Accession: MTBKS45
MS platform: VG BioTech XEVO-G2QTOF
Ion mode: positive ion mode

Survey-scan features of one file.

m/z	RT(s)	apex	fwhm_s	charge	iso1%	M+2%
128.949	3	2.8e2	1	-	-	-
143.959	5	3.0e2	1	-	-	-
159.973	6	3.4e2	1	-	-	-
159.968	6	4.9e2	3	-	-	-
186.955	7	3.9e2	1	-	-	-
130.966	7	3.8e2	2	-	-	-
182.984	8	2.8e2	2	-	-	-
182.965	8	3.1e2	1	-	-	-
186.962	9	4.0e2	1	-	-	-
176.974	9	2.8e2	2	-	-	-
143.959	9	2.8e2	2	-	-	-
186.959	10	4.3e2	1	-	-	-
143.960	11	3.0e2	1	-	-	-
159.969	12	4.4e2	1	-	-	-
113.965	13	3.6e2	0	-	-	-
135.945	13	2.7e2	4	-	-	-
143.961	13	2.8e2	3	-	-	-
182.986	14	3.5e2	1	-	-	-
158.004	16	2.8e2	3	-	-	-
143.960	17	2.9e2	1	-	-	-
182.984	18	2.9e2	1	1	22	-
159.970	19	5.5e2	3	-	-	-
186.958	19	5.4e2	5	-	-	-
128.953	20	3.2e2	3	-	-	-
186.957	23	4.4e2	3	-	-	-
159.972	23	3.7e2	1	-	-	-
128.950	23	3.3e2	2	-	-	-
158.002	24	3.9e2	3	-	-	-
159.968	24	3.4e2	1	-	-	-
145.929	24	2.9e2	1	-	-	-
159.971	24	4.2e2	2	-	-	-
186.959	25	6.1e2	2	1	13	-
186.956	25	5.5e2	3	-	-	-
113.964	25	4.0e2	3	-	-	-
130.967	26	3.3e2	1	-	-	-
159.967	26	5.2e2	1	-	-	-
143.959	27	3.2e2	1	-	-	-
135.946	27	2.9e2	1	-	-	-
158.004	28	3.4e2	2	-	-	-
186.957	28	5.8e2	2	-	-	-
143.961	29	3.2e2	2	-	-	-
113.964	29	2.9e2	1	-	-	-
158.004	31	3.7e2	1	-	-	-
135.945	31	2.9e2	1	-	-	-
143.963	31	2.7e2	1	-	-	-
182.986	33	3.0e2	8	-	-	-
128.950	33	2.7e2	1	-	-	-
135.945	33	3.5e2	1	-	-	-
158.003	33	2.9e2	1	-	-	-
186.957	34	5.4e2	9	-	-	-
158.008	35	3.2e2	1	-	-	-
158.004	38	3.4e2	2	-	-	-
128.949	38	2.6e2	2	-	-	-
176.972	38	2.8e2	1	-	-	-
135.944	39	2.7e2	1	-	-	-
159.969	39	4.4e2	4	-	-	-
158.006	40	2.6e2	2	-	-	-
135.945	40	2.7e2	2	-	-	-
113.963	41	3.0e2	1	-	-	-
182.988	41	3.0e2	3	-	-	-
187.058	42	3.2e2	1	-	-	-
152.034	42	4.4e2	0	-	-	-
129.138	42	4.5e2	2	-	-	-
169.045	42	3.3e2	2	-	-	-
187.056	43	3.1e2	1	-	-	-
153.952	43	2.7e2	1	-	-	-
102.033	43	4.2e2	2	-	-	-
384.926	43	3.5e2	1	-	-	-
383.929	43	3.5e2	2	-	-	-
426.899	43	5.7e2	2	-	-	-
412.917	43	2.8e2	1	-	-	-
243.997	43	2.8e2	1	-	-	-
428.904	43	4.5e2	1	-	-	-
146.032	43	3.8e2	2	-	-	-
442.880	44	4.4e2	1	-	-	-
149.953	44	6.3e2	2	-	-	-
105.003	44	4.8e2	2	-	-	-
115.988	44	3.0e2	1	-	-	-
384.923	44	2.8e2	1	-	-	-
156.015	44	6.3e2	3	-	-	-
184.961	44	6.3e2	1	1	15	21
398.907	44	4.4e2	3	-	-	-
218.985	44	3.6e2	1	-	-	-
200.940	44	5.7e2	1	-	-	-
132.133	44	4.8e2	3	-	-	-
382.930	44	4.8e2	2	-	-	-
263.936	44	4.7e2	2	-	-	-
328.896	44	2.7e2	1	-	-	-
540.879	44	3.6e2	1	-	-	-
218.948	44	2.9e2	1	-	-	-
427.905	44	2.8e2	1	-	-	-
410.918	44	2.9e2	2	-	-	-
183.965	44	5.6e2	3	-	-	-
384.928	44	3.2e2	1	-	-	-
153.034	44	6.3e2	4	-	-	-
184.965	44	5.3e2	1	-	-	-
442.877	44	2.8e2	1	-	-	-
263.931	45	3.3e2	1	-	-	-
226.990	45	3.1e2	2	-	-	-
151.951	45	4.6e2	2	-	-	-
328.900	45	4.0e2	1	1	23	-
146.030	45	3.4e2	1	-	-	-
413.870	45	3.2e2	1	-	-	-
268.944	45	2.9e2	1	-	-	-
428.908	45	2.9e2	1	-	-	-
156.013	45	4.1e2	2	-	-	-
132.129	45	6.2e2	1	-	-	-
158.963	45	2.7e2	2	-	-	-
255.947	45	3.2e2	1	-	-	-
184.961	46	3.2e2	1	-	-	-
383.034	46	2.7e2	1	-	-	-
369.170	46	4.4e2	1	-	-	-
217.052	46	3.0e2	1	-	-	-
371.168	46	2.6e2	1	-	-	-
285.027	46	2.8e2	1	-	-	-
130.087	46	6.4e2	2	1	13	-
147.114	46	6.3e2	2	-	-	-
115.085	46	5.4e2	1	-	-	-
239.973	46	2.8e2	1	-	-	-
518.809	47	2.8e2	1	-	-	-
156.078	47	2.7e2	1	-	-	-
520.934	47	2.6e2	1	-	-	-
404.839	47	3.6e2	1	-	-	-
490.911	47	5.4e2	1	-	-	-
422.931	47	4.2e2	2	-	-	-
404.826	47	5.1e2	1	-	-	-
490.919	47	3.3e2	1	-	-	-
322.993	47	6.2e2	1	-	-	-
156.076	47	3.0e2	2	-	-	-
626.686	47	2.9e2	1	-	-	-
490.785	47	5.1e2	1	-	-	-
574.886	47	4.9e2	1	-	-	-
164.074	47	4.4e2	1	-	-	-
406.826	47	3.3e2	1	-	-	-
420.965	47	2.7e2	1	-	-	-
236.903	48	6.4e2	1	-	-	-
572.753	48	3.9e2	1	-	-	-
211.009	48	4.4e2	2	-	-	-
459.775	48	3.5e2	1	-	-	-
880.580	48	5.7e2	1	-	-	-
742.679	48	2.9e2	1	-	-	-
102.056	48	2.8e2	1	-	-	-
306.989	48	2.8e2	2	-	-	-
196.049	48	2.8e2	1	-	-	-
164.077	48	3.8e2	0	-	-	-
656.717	48	3.3e2	2	-	-	-
546.745	48	2.7e2	1	-	-	-
630.822	48	4.9e2	1	-	-	-
207.891	48	5.8e2	2	-	-	-
321.867	48	4.2e2	1	-	-	-
294.973	48	3.5e2	1	-	-	-
963.531	48	3.2e2	1	-	-	-
658.713	48	2.8e2	1	-	-	-
378.932	48	5.4e2	2	-	-	-
176.120	48	3.3e2	1	-	-	-
390.950	49	5.2e2	2	-	-	-
878.606	49	4.0e2	1	-	-	-
1005.533	49	3.5e2	1	-	-	-
962.558	49	6.4e2	2	1	82	-
376.806	49	5.1e2	2	-	-	-
210.885	49	4.0e2	2	-	-	-
293.853	49	3.7e2	1	-	-	-
1090.487	49	3.4e2	2	1	70	-
1046.529	49	3.8e2	1	-	-	-
879.571	49	3.6e2	1	-	-	-
1384.358	49	3.4e2	1	-	-	-
320.864	49	6.1e2	1	-	-	-
880.590	49	5.5e2	1	-	-	-
1216.425	49	5.3e2	1	-	-	-
543.729	49	4.3e2	1	-	-	-
714.653	49	3.3e2	2	-	-	-
966.532	49	2.9e2	1	-	-	-
1046.497	49	5.3e2	2	1	56	95
1005.516	49	3.0e2	2	-	-	-
630.697	49	3.0e2	1	-	-	-
1300.383	49	2.7e2	1	-	-	-
462.769	49	6.4e2	2	-	-	-
231.990	49	5.2e2	2	-	-	-
212.840	49	3.7e2	1	-	-	-
459.764	49	3.6e2	1	-	-	-
123.929	49	2.7e2	1	-	-	-
880.564	49	4.9e2	1	-	-	-
1214.427	49	3.5e2	1	-	-	-
164.074	49	3.1e2	2	-	-	-
214.844	50	5.9e2	0	-	-	-
838.762	50	3.6e2	1	-	-	-
298.806	50	2.8e2	1	-	-	-
716.621	50	5.7e2	1	-	-	-
504.916	50	4.5e2	1	-	-	-
235.912	50	4.4e2	1	-	-	-
517.816	50	4.2e2	1	-	-	-
296.805	50	3.6e2	1	-	-	-
462.762	50	3.3e2	1	-	-	-
464.728	50	3.0e2	2	-	-	-
601.778	50	5.6e2	1	-	-	-
382.771	50	4.4e2	1	-	-	-
547.061	50	4.8e2	1	-	-	-
571.760	50	4.0e2	1	-	-	-
420.735	50	2.8e2	1	-	-	-
463.113	50	2.8e2	1	-	-	-
132.131	50	2.8e2	1	-	-	-
418.733	50	5.3e2	1	-	-	-
464.736	50	4.3e2	1	-	-	-
601.766	50	4.1e2	1	-	-	-
487.798	50	3.8e2	1	-	-	-
331.877	50	2.9e2	1	-	-	-
376.897	50	4.0e2	1	-	-	-
532.707	50	3.4e2	1	-	-	-
183.961	50	3.3e2	2	-	-	-
508.881	50	5.6e2	1	-	-	-
517.808	50	3.5e2	1	-	-	-
254.033	50	3.1e2	1	-	-	-
231.993	50	2.9e2	1	-	-	-
477.990	50	2.9e2	1	-	-	-
195.064	51	4.7e2	2	-	-	-
463.098	51	6.4e2	1	-	-	-
335.995	51	4.3e2	1	-	-	-
424.921	51	3.8e2	1	-	-	-
425.149	51	3.2e2	1	-	-	-
378.978	51	3.2e2	1	-	-	-
198.047	51	2.8e2	1	-	-	-
296.812	51	5.6e2	1	-	-	-
112.896	51	4.8e2	2	-	-	-
331.873	51	3.0e2	1	-	-	-
259.985	51	2.7e2	1	-	-	-
282.820	51	2.7e2	1	-	-	-
394.029	51	5.0e2	1	-	-	-
324.965	51	3.3e2	1	-	-	-
351.973	51	3.2e2	1	-	-	-
114.893	51	3.0e2	1	-	-	-
365.986	51	4.1e2	1	-	-	-
425.142	51	3.4e2	1	-	-	-
397.099	51	2.9e2	1	-	-	-
198.045	51	3.7e2	1	-	-	-
209.957	51	5.4e2	1	-	-	-
387.186	51	4.2e2	1	-	-	-
286.787	51	2.8e2	1	-	-	-
393.000	51	5.8e2	1	-	-	-
386.963	51	4.1e2	2	-	-	-
348.789	51	3.3e2	1	-	-	-
407.018	51	4.3e2	1	-	-	-
383.842	51	4.2e2	1	-	-	-
296.926	52	2.9e2	1	-	-	-
243.185	52	6.2e2	1	-	-	-
171.018	52	3.7e2	1	-	-	-
484.943	52	3.1e2	1	-	-	-
134.048	52	3.0e2	1	-	-	-
156.078	52	4.9e2	1	-	-	-
358.917	52	2.7e2	1	-	-	-
133.061	52	5.8e2	2	-	-	-
312.830	52	4.5e2	2	-	-	-
358.922	52	3.8e2	1	-	-	-
484.709	52	3.2e2	1	-	-	-
304.152	52	3.5e2	1	-	-	-
348.868	52	2.7e2	1	-	-	-
323.941	52	5.1e2	1	-	-	-
187.030	52	4.3e2	1	-	-	-
376.805	52	3.0e2	1	-	-	-
449.731	52	6.1e2	0	-	-	-
176.896	52	3.5e2	2	-	-	-
348.780	52	3.0e2	1	-	-	-
249.039	53	4.1e2	2	-	-	-
209.959	53	3.8e2	1	-	-	-
116.036	53	2.7e2	2	-	-	-
414.758	53	4.5e2	1	-	-	-
376.799	53	3.8e2	1	-	-	-
189.136	53	5.6e2	2	-	-	-
105.111	53	5.0e2	3	-	-	-
120.064	53	2.7e2	2	-	-	-
310.833	53	5.7e2	3	-	-	-
120.067	53	4.1e2	2	-	-	-
259.117	53	3.3e2	1	-	-	-
102.055	53	3.2e2	3	-	-	-
446.765	53	3.8e2	2	-	-	-
349.008	54	3.4e2	2	-	-	-
388.908	54	4.1e2	1	-	-	-
285.013	54	3.3e2	1	-	-	-
411.786	54	2.7e2	1	-	-	-
214.060	54	5.9e2	2	-	-	-
176.103	54	3.9e2	1	-	-	-
134.055	54	3.4e2	1	-	-	-
176.122	55	5.4e2	1	-	-	-
265.116	55	5.0e2	2	-	-	-
133.064	55	4.8e2	1	-	-	-
185.037	55	4.3e2	1	-	-	-
310.839	55	3.2e2	2	-	-	-
176.106	55	5.0e2	1	-	-	-
177.062	55	3.8e2	1	-	-	-
212.844	55	3.3e2	1	-	-	-
214.063	56	3.0e2	0	-	-	-
265.112	56	3.9e2	1	-	-	-
407.903	56	3.5e2	1	-	-	-
407.909	56	5.2e2	1	-	-	-
353.085	56	6.2e2	2	-	-	-
273.979	56	2.8e2	1	-	-	-
265.114	56	5.3e2	1	-	-	-
372.932	56	3.9e2	1	-	-	-
565.013	56	3.2e2	1	-	-	-
393.119	57	4.6e2	0	-	-	-
133.062	57	4.3e2	3	-	-	-
299.121	57	3.3e2	0	-	-	-
159.075	57	3.0e2	1	-	-	-
191.104	57	4.0e2	2	-	-	-
343.136	57	5.3e2	1	1	25	-
328.118	57	3.9e2	1	-	-	-
258.108	57	3.1e2	1	-	-	-
400.144	57	2.9e2	1	-	-	-
383.092	57	4.0e2	1	-	-	-
205.079	57	2.8e2	2	-	-	-
323.078	57	3.7e2	1	-	-	-
256.085	58	5.7e2	2	-	-	-
461.992	58	3.1e2	1	-	-	-
159.078	58	3.0e2	1	-	-	-
244.098	58	2.9e2	1	-	-	-
462.007	58	2.7e2	2	-	-	-
372.120	58	4.0e2	2	-	-	-
539.136	58	3.8e2	1	-	-	-
393.132	58	2.9e2	1	-	-	-
482.105	58	2.8e2	2	-	-	-
163.059	58	2.7e2	1	-	-	-
203.151	58	4.7e2	1	-	-	-
591.111	58	4.6e2	2	-	-	-
325.082	58	4.4e2	1	-	-	-
398.045	58	3.8e2	1	-	-	-
584.125	58	3.5e2	1	-	-	-
554.162	58	4.7e2	1	-	-	-
145.050	58	3.9e2	3	-	-	-
157.018	58	3.5e2	1	-	-	-
279.048	58	3.2e2	1	-	-	-
585.114	58	3.0e2	2	-	-	-
337.091	58	4.7e2	1	-	-	-
477.017	58	4.6e2	3	-	-	-
555.150	58	4.0e2	1	-	-	-
312.142	58	3.6e2	1	-	-	-
325.117	58	3.2e2	1	-	-	-
473.165	58	4.8e2	1	1	20	-
132.047	58	4.3e2	2	-	-	-
129.021	58	3.8e2	2	-	-	-
189.040	58	3.3e2	1	-	-	-
539.148	58	3.3e2	1	-	-	-
328.123	58	3.2e2	1	-	-	-
177.067	58	3.2e2	2	-	-	-
330.121	58	3.1e2	1	-	-	-
124.040	58	4.1e2	2	-	-	-
129.058	58	3.3e2	1	-	-	-
478.009	59	6.3e2	1	-	-	-
633.119	59	5.3e2	1	-	-	-
145.055	59	3.4e2	1	-	-	-
184.027	59	3.1e2	1	-	-	-
128.054	59	4.8e2	2	-	-	-
337.096	59	4.4e2	1	-	-	-
146.064	59	4.3e2	2	-	-	-
118.032	59	4.1e2	1	-	-	-
113.023	59	3.1e2	1	-	-	-
348.074	59	4.8e2	1	-	-	-
132.051	59	4.6e2	1	-	-	-
671.076	59	4.0e2	1	-	-	-
133.058	59	3.5e2	3	-	-	-
591.085	59	2.8e2	1	-	-	-
407.126	59	4.9e2	2	-	-	-
169.036	59	3.8e2	1	-	-	-
325.111	59	3.3e2	1	-	-	-
337.084	59	3.1e2	1	-	-	-
176.106	59	2.7e2	1	-	-	-
250.016	59	5.8e2	2	-	-	-
263.019	59	5.3e2	2	-	-	-
189.038	59	3.7e2	1	-	-	-
162.076	59	3.2e2	1	-	-	-
332.137	59	6.5e2	2	-	-	-
129.018	59	4.0e2	3	-	-	-
238.040	59	3.7e2	2	-	-	-
504.171	59	2.6e2	2	-	-	-
230.992	59	5.2e2	4	-	-	-
515.964	59	3.8e2	2	-	-	-
342.132	59	3.6e2	1	-	-	-
127.040	60	6.4e2	3	-	-	-
382.038	60	5.6e2	1	-	-	-
383.087	60	5.3e2	2	-	-	-
263.018	60	5.9e2	0	-	-	-
276.002	60	4.4e2	2	-	-	-
310.089	60	3.6e2	1	-	-	-
664.125	60	3.2e2	1	-	-	-
313.140	60	3.5e2	1	-	-	-
263.021	60	6.2e2	1	-	-	-
133.055	60	3.3e2	1	-	-	-
391.129	60	5.3e2	1	-	-	-
169.039	60	4.4e2	1	-	-	-
337.091	60	4.0e2	1	-	-	-
382.043	60	2.8e2	1	-	-	-
104.109	61	4.9e2	1	-	-	-
460.203	61	2.8e2	1	-	-	-
182.031	61	5.4e2	1	-	-	-
503.151	61	4.3e2	2	-	-	-
553.147	61	3.1e2	1	-	-	-
133.050	61	2.9e2	1	-	-	-
332.136	61	4.8e2	1	-	-	-
346.057	61	3.8e2	1	-	-	-
141.016	61	4.3e2	1	-	-	-
147.073	61	2.9e2	1	-	-	-
250.012	61	3.2e2	3	-	-	-
